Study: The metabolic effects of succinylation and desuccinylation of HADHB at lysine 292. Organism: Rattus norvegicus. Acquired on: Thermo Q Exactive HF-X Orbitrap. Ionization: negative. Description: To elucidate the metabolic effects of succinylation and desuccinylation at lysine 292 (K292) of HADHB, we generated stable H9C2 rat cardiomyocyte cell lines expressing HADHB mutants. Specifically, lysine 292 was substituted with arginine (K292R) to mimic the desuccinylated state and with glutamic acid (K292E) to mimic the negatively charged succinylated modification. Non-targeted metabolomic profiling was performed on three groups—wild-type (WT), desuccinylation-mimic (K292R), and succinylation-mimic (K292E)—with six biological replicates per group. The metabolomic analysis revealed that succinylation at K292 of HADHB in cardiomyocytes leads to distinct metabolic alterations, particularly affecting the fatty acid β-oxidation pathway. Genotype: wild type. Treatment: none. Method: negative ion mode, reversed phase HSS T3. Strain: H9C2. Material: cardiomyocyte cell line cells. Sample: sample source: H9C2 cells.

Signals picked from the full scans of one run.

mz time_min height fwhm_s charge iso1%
376.1337 4.19 4.1e6 7 - -
486.1375 4.19 3.0e6 3 - -
93.0334 4.19 1.9e6 7 - -
144.0654 4.19 1.4e6 25 - -
239.0904 4.19 1.1e6 7 - -
351.0338 4.21 4.8e6 10 - -
238.0742 4.21 3.7e6 8 - -
274.1043 4.21 3.6e6 5 - -
552.0843 4.21 2.2e6 5 - -
160.8413 4.21 1.9e6 16 - -
357.1133 4.21 1.9e6 7 - -
351.0988 4.21 1.5e6 4 - -
290.0666 4.21 1.5e6 13 - -
424.1615 4.21 1.0e6 4 - -
356.0475 4.21 9.8e5 5 - -
256.2352 4.22 3.9e6 309 - -
163.0392 4.22 1.7e6 25 - -
547.9579 4.22 1.5e6 70 - -
124.0474 4.22 1.4e6 6 - -
92.9269 4.23 5.1e6 72 - -
151.0612 4.23 1.4e6 10 - -
179.0703 4.23 1.1e6 7 - -
187.0874 4.23 1.0e6 6 - -
269.2115 4.23 1.0e6 31 - -
203.0319 4.24 4.3e6 7 - -
178.9873 4.24 1.9e6 5 - -
197.0214 4.24 1.3e6 8 - -
94.9241 4.26 3.6e6 57 - -
146.9820 4.26 1.3e6 38 - -
215.0916 4.26 8.9e5 6 - -
154.9273 4.27 4.6e6 58 - -
302.1432 4.27 4.4e6 5 1 19
276.9742 4.27 2.1e6 6 - -
236.0743 4.27 1.0e6 3 - -
183.0031 4.27 9.5e5 13 - -
224.1654 4.27 8.2e5 3 - -
145.0860 4.28 5.8e6 7 - -
112.9981 4.28 5.9e5 16 - -
233.0845 4.29 1.2e6 12 - -
111.0804 4.29 9.2e5 4 - -
213.0553 4.29 7.3e5 11 - -
140.0105 4.29 6.9e5 15 - -
227.0922 4.31 2.5e6 6 - -
216.9279 4.31 2.2e6 47 - -
522.2858 4.31 7.8e5 7 - -
111.0439 4.31 6.3e5 8 - -
224.0278 4.32 5.5e6 4 - -
225.0247 4.32 3.7e6 4 - -
225.0072 4.32 2.7e6 4 - -
301.0590 4.32 2.1e6 4 - -
83.0241 4.32 9.9e5 6 - -
75.0077 4.32 5.9e5 16 - -
116.9323 4.32 5.9e5 7 - -
229.1075 4.32 5.7e5 13 - -
136.0474 4.32 5.2e5 5 - -
91.0541 4.33 1.2e6 5 - -
217.0473 4.33 8.9e5 5 - -
215.1285 4.33 7.0e5 17 - -
152.0707 4.33 6.8e5 12 - -
238.0940 4.33 5.5e5 11 - -
259.1183 4.33 5.5e5 6 - -
132.9906 4.34 9.5e5 22 - -
247.0600 4.34 6.0e5 6 - -
156.9244 4.36 1.8e6 48 - -
323.1052 4.36 1.7e6 4 - -
207.0223 4.36 1.0e6 4 - -
119.9458 4.36 8.7e5 17 - -
156.0658 4.36 7.6e5 14 - -
457.1120 4.36 7.6e5 4 - -
282.2514 4.36 7.6e5 10 - -
108.9009 4.36 6.0e5 11 - -
136.8616 4.36 5.2e5 13 - -
182.9795 4.37 7.3e5 8 - -
356.1265 4.38 6.2e6 9 - -
243.0098 4.38 5.1e6 22 - -
212.9787 4.38 2.5e6 6 - -
446.1945 4.38 1.6e6 11 - -
115.0583 4.38 7.0e5 9 - -
302.5328 4.38 5.0e5 15 - -
214.1446 4.39 6.1e6 5 1 14
116.9711 4.39 5.2e6 64 - -
151.0387 4.41 6.2e6 7 1 9
216.1061 4.41 2.7e6 5 1 24
106.9796 4.41 1.4e6 101 - -
102.0185 4.41 7.6e5 14 - -
225.0743 4.41 5.5e5 5 - -
181.0086 4.41 4.9e5 7 - -
94.9892 4.41 4.8e5 5 - -
251.1107 4.42 1.8e6 4 - -
294.1366 4.42 9.1e5 10 - -
165.0910 4.42 7.6e5 9 - -
89.0297 4.42 6.7e5 13 - -
434.1305 4.42 6.5e5 16 - -
266.9892 4.42 5.9e5 5 - -
163.0753 4.42 5.8e5 12 - -
278.9714 4.42 4.9e5 5 - -
177.0549 4.43 4.9e6 7 1 12
166.0134 4.43 4.0e6 8 - -
427.1658 4.43 2.8e6 5 - -
267.0899 4.43 2.2e6 11 - -
449.1488 4.43 1.8e6 5 - -
149.0598 4.43 1.4e6 9 - -
186.1126 4.43 1.4e6 8 - -
195.0642 4.43 1.4e6 5 - -
338.1427 4.43 1.1e6 4 - -
389.1444 4.43 1.1e6 4 - -
365.1663 4.43 9.5e5 5 - -
245.1387 4.43 6.0e5 6 - -
265.1055 4.43 5.6e5 8 - -
82.2968 4.43 5.1e5 4 - -
257.1385 4.43 4.8e5 12 - -
191.0553 4.43 4.6e5 7 - -
113.0594 4.44 3.7e6 6 - -
411.1939 4.44 2.2e6 5 - -
387.1492 4.44 2.2e6 5 - -
343.2064 4.44 1.5e6 4 - -
587.2855 4.44 1.3e6 4 - -
357.1304 4.44 9.7e5 10 - -
193.0496 4.44 5.8e5 10 - -
152.0018 4.44 5.6e5 14 - -
269.1394 4.44 5.0e5 8 - -
201.0228 4.46 2.0e6 11 - -
179.0340 4.46 1.8e6 8 - -
180.9775 4.46 8.4e5 8 - -
602.2013 4.46 6.9e5 5 - -
243.0871 4.46 6.3e5 4 - -
210.9302 4.46 6.1e5 7 - -
191.0732 4.46 5.8e5 5 - -
223.0636 4.46 4.7e5 7 - -
133.0647 4.47 1.3e6 8 - -
517.6783 4.47 1.1e6 3 - -
134.8935 4.47 1.1e6 11 - -
129.0374 4.47 8.5e5 16 - -
356.0471 4.47 7.9e5 6 - -
149.0457 4.47 7.5e5 14 - -
303.0897 4.47 7.3e5 8 - -
149.0233 4.47 6.8e5 16 - -
299.0253 4.48 1.6e6 5 - -
196.0246 4.48 8.5e5 9 - -
113.9879 4.48 8.2e5 15 - -
346.0549 4.48 7.5e5 17 - -
96.9209 4.48 7.1e5 17 - -
94.9797 4.48 7.1e5 11 - -
165.0741 4.48 7.0e5 14 - -
91.0275 4.48 6.3e5 17 - -
239.0894 4.48 6.0e5 5 - -
255.1227 4.49 1.2e6 4 - -
146.0361 4.49 1.1e6 4 - -
236.9701 4.49 7.4e5 13 - -
139.1115 4.49 7.3e5 8 - -
157.0498 4.49 6.6e5 16 - -
327.1382 4.49 6.0e5 8 - -
207.1055 4.51 5.0e6 4 - -
208.0063 4.51 2.0e6 4 - -
211.0969 4.51 8.7e5 19 - -
305.0225 4.51 7.0e5 13 - -
524.2068 4.52 1.7e6 4 - -
223.0184 4.53 1.5e6 8 - -
275.0953 4.53 8.4e5 3 - -
483.1684 4.54 1.9e6 10 - -
297.4432 4.54 1.2e6 2 - -
102.0550 4.54 1.0e6 28 - -
251.0927 4.54 9.4e5 4 - -
423.1217 4.54 8.1e5 5 - -
112.0392 4.54 7.7e5 42 - -
207.9598 4.56 2.7e6 4 - -
305.0966 4.56 2.7e6 7 - -
149.5196 4.56 1.8e6 4 - -
269.9606 4.56 1.5e6 5 - -
150.4835 4.56 1.3e6 4 - -
85.0283 4.56 1.3e6 16 - -
134.9423 4.56 1.2e6 38 - -
141.0091 4.56 1.1e6 3 - -
148.9929 4.56 7.6e5 4 - -
322.9930 4.57 1.7e6 4 - -
229.2140 4.57 1.4e6 104 - -
96.9645 4.57 1.3e6 7 - -
154.0134 4.57 1.1e6 6 - -
244.9843 4.57 1.1e6 31 - -
108.0206 4.57 1.0e6 7 - -
185.1541 4.57 9.1e5 64 - -
111.0075 4.57 8.9e5 28 - -
158.0893 4.57 8.3e5 22 - -
260.9755 4.57 7.6e5 34 - -
115.0582 4.57 7.4e5 11 - -
277.0158 4.58 4.9e6 5 - -
225.0245 4.58 4.7e6 5 - -
301.0585 4.58 2.3e6 4 - -
279.0117 4.58 2.3e6 3 - -
350.1079 4.58 1.4e6 108 - -
301.0049 4.58 8.9e5 6 - -
225.0072 4.59 3.9e6 5 - -
158.0811 4.59 1.0e6 28 - -
442.0154 4.59 1.0e6 17 - -
179.0341 4.59 6.7e5 17 - -
208.9301 4.61 9.8e5 5 - -
124.0061 4.61 8.5e5 33 - -
112.9982 4.61 7.1e5 5 - -
299.0268 4.62 3.5e6 4 1 22
192.9577 4.62 7.2e5 34 - -
275.0958 4.62 5.8e5 6 - -
225.0614 4.63 4.9e6 5 - -
241.1059 4.63 1.0e6 4 - -
302.5328 4.63 1.0e6 7 - -
305.0231 4.63 7.4e5 10 - -
145.0607 4.63 6.5e5 13 - -
112.9893 4.63 6.4e5 14 - -
214.1436 4.63 5.2e5 3 - -
226.0617 4.63 5.0e5 5 - -
225.1122 4.64 6.5e6 4 - -
189.1126 4.64 1.9e6 15 - -
283.1185 4.64 1.3e6 6 - -
265.1060 4.64 7.1e5 6 - -
316.1583 4.66 3.0e6 6 1 19
223.0956 4.66 1.5e6 5 - -
554.2154 4.66 1.4e6 5 - -
208.9828 4.66 1.1e6 18 - -
130.0581 4.66 8.1e5 65 - -
154.0863 4.66 6.8e5 6 - -
181.1224 4.66 6.5e5 4 - -
179.0701 4.66 6.5e5 10 - -
153.0546 4.66 5.4e5 11 - -
168.1021 4.67 2.4e6 6 - -
269.1398 4.67 1.4e6 8 - -
305.1509 4.67 1.1e6 7 - -
177.0549 4.68 4.8e6 6 1 14
269.2486 4.68 1.1e6 59 - -
250.1441 4.68 9.5e5 68 - -
322.1658 4.68 9.4e5 7 - -
169.0497 4.68 7.5e5 12 - -
176.9349 4.68 6.9e5 26 - -
93.0335 4.68 5.7e5 18 - -
238.0942 4.68 5.1e5 7 - -
219.1056 4.69 3.0e6 4 - -
459.1479 4.69 1.6e6 5 - -
384.1455 4.69 1.4e6 5 - -
139.1116 4.69 1.2e6 10 - -
338.1195 4.69 1.2e6 6 - -
371.0629 4.69 1.1e6 9 - -
209.0663 4.69 9.2e5 5 - -
129.0373 4.69 7.4e5 8 - -
308.9566 4.69 6.6e5 12 - -
201.9565 4.69 6.0e5 12 - -
140.0108 4.69 5.6e5 13 - -
282.2514 4.69 4.8e5 8 - -
137.0345 4.71 5.8e6 6 - -
431.0687 4.71 5.5e6 5 1 21
415.0930 4.71 5.4e6 7 1 22
253.1068 4.71 4.8e6 6 1 12
391.0511 4.71 4.1e6 6 - -
369.0669 4.71 2.7e6 6 - -
117.0335 4.71 2.6e6 6 - -
453.0514 4.71 2.5e6 7 - -
308.0986 4.71 1.9e6 126 - -
393.0469 4.71 1.4e6 7 - -
667.1868 4.71 1.4e6 4 - -
256.9942 4.71 1.1e6 11 - -
445.1029 4.71 7.7e5 4 - -
83.2719 4.71 7.2e5 7 - -
161.0598 4.71 5.5e5 7 - -
146.0363 4.71 5.0e5 6 - -
433.0162 4.71 5.0e5 5 - -
245.1387 4.71 4.9e5 15 - -
168.0297 4.72 3.0e6 6 - -
357.1012 4.72 2.3e6 10 1 22
340.1220 4.72 1.3e6 12 - -
255.1228 4.72 8.1e5 10 - -
133.0647 4.72 8.1e5 9 - -
119.9458 4.72 7.2e5 35 - -
139.0392 4.72 4.6e5 7 - -
514.1680 4.72 4.6e5 4 - -
236.0777 4.73 8.7e5 11 - -
98.9728 4.73 7.3e5 40 - -
88.9869 4.73 5.5e5 51 - -
211.1329 4.74 3.2e6 5 - -
277.1074 4.74 1.2e6 7 - -
339.1435 4.74 1.1e6 5 - -
135.0495 4.74 4.8e5 15 - -
231.1230 4.74 4.8e5 13 - -
253.1438 4.76 2.2e6 5 - -
281.1394 4.76 1.3e6 14 - -
460.2110 4.76 1.0e6 7 - -
271.1539 4.76 9.3e5 6 - -
343.2071 4.76 6.4e5 4 - -
253.2170 4.76 5.8e5 17 - -
239.0895 4.76 5.6e5 23 - -
181.0087 4.76 4.6e5 7 - -
180.0295 4.77 2.0e6 6 - -
352.1209 4.77 6.6e5 7 - -
229.1444 4.77 6.4e5 7 - -
153.0910 4.77 6.2e5 21 - -
198.0400 4.77 6.2e5 5 - -
251.1280 4.77 5.3e5 5 - -
155.1067 4.77 5.1e5 6 - -
222.0848 4.77 4.6e5 6 - -
162.8924 4.77 4.6e5 13 - -
299.0953 4.78 1.2e6 13 - -
354.1745 4.78 5.3e5 6 - -
212.9268 4.78 5.0e5 10 - -
187.1335 4.79 3.4e6 5 1 17
279.1240 4.79 1.9e6 7 - -
301.2013 4.79 8.9e5 9 - -
163.0754 4.81 1.6e6 5 - -
450.1694 4.81 9.1e5 5 - -
89.0298 4.81 5.6e5 10 - -
492.1237 4.82 9.3e5 3 - -
89.0427 4.82 5.0e5 8 - -
177.0398 4.82 4.5e5 6 - -
285.0334 4.83 3.2e6 4 - -
259.1128 4.83 1.1e6 5 - -
119.0384 4.83 7.5e5 8 - -
273.1338 4.83 7.3e5 6 - -
223.0819 4.83 5.9e5 3 - -
236.0953 4.84 1.1e6 11 - -
287.1396 4.86 6.4e6 4 1 15
118.9682 4.86 1.7e6 60 - -
614.2206 4.86 1.3e6 4 - -
401.0939 4.86 1.1e6 6 - -
463.0931 4.86 1.0e6 5 - -
132.0291 4.86 6.8e5 21 - -
121.0384 4.86 6.2e5 7 - -
213.1855 4.86 6.0e5 69 - -
174.9459 4.86 6.0e5 39 - -
423.0769 4.86 5.8e5 4 - -
297.4428 4.86 5.2e5 6 - -
186.1659 4.87 2.3e6 4 - -
193.0983 4.87 1.9e6 14 - -
184.1043 4.87 1.2e6 8 - -
447.1213 4.87 1.0e6 5 - -
302.1067 4.87 9.4e5 4 - -
294.4801 4.87 9.4e5 52 - -
290.1512 4.87 9.0e5 4 - -
257.1391 4.87 8.0e5 7 - -
151.0249 4.87 7.4e5 8 - -
180.9887 4.87 7.4e5 26 - -
127.1534 4.87 6.4e5 4 - -
191.0553 4.87 5.8e5 16 - -
524.9290 4.87 5.4e5 23 - -
212.9095 4.87 4.9e5 22 - -
124.1322 4.88 5.8e6 4 - -
171.0269 4.88 2.3e6 75 - -
166.0134 4.88 1.8e6 8 - -
154.0914 4.88 1.6e6 4 - -
207.1417 4.88 1.1e6 4 - -
259.0096 4.88 8.7e5 11 - -
96.9757 4.88 6.2e5 16 - -
157.0125 4.88 5.7e5 19 - -
97.0648 4.88 5.5e5 52 - -
351.1118 4.89 1.2e6 14 - -
207.0681 4.89 8.0e5 14 - -
247.0972 4.89 7.2e5 14 - -
284.1312 4.89 7.1e5 5 - -
255.1237 4.89 6.9e5 14 - -
230.1220 4.91 2.9e6 6 - -
361.0426 4.91 1.8e6 11 - -
257.0489 4.91 1.2e6 12 - -
146.9648 4.91 7.2e5 26 - -
278.1429 4.91 6.9e5 3 - -
269.1756 4.91 5.8e5 6 - -
234.1579 4.91 4.9e5 18 - -
147.0441 4.92 3.6e6 5 - -
213.1123 4.92 2.2e6 8 - -
246.1699 4.92 1.6e6 4 - -
197.0797 4.92 1.4e6 5 - -
315.2287 4.92 1.1e6 3 - -
235.0994 4.92 6.2e5 17 - -
141.0547 4.92 6.2e5 48 - -
187.0002 4.92 5.5e5 22 - -
274.2015 4.93 1.2e6 4 - -
281.0588 4.93 1.1e6 23 - -
394.1321 4.93 6.8e5 7 - -
273.1708 4.93 6.2e5 5 - -
556.2305 4.94 4.7e6 5 1 28
347.2419 4.94 1.8e6 4 - -
125.0597 4.94 6.7e5 8 - -
241.1440 4.94 5.6e5 24 - -
370.1681 4.96 1.8e6 5 1 31
285.1342 4.96 4.9e5 3 - -
283.1367 4.97 2.8e6 5 - -
259.0998 4.97 2.1e6 14 - -
178.0863 4.97 1.8e6 5 - -
464.1850 4.97 1.3e6 6 - -
241.1079 4.97 6.3e5 5 - -
139.0391 4.97 5.3e5 15 - -
160.1048 4.97 4.7e5 6 - -
330.1743 4.98 2.9e6 5 1 23
167.0703 4.98 1.3e6 5 - -
211.0962 4.98 1.2e6 11 - -
544.1770 4.98 1.0e6 3 - -
453.1026 4.98 7.8e5 5 - -
616.2935 4.98 7.7e5 6 - -
359.1651 4.98 7.4e5 5 - -
188.1005 4.98 4.7e5 21 - -
209.0811 4.99 8.9e5 6 - -
606.0750 4.99 5.3e5 7 - -
245.1386 4.99 4.6e5 16 - -
279.1218 5.01 1.2e6 11 - -
231.1239 5.01 7.6e5 11 - -
125.0961 5.02 5.6e6 5 1 9
243.1238 5.02 9.7e5 7 - -
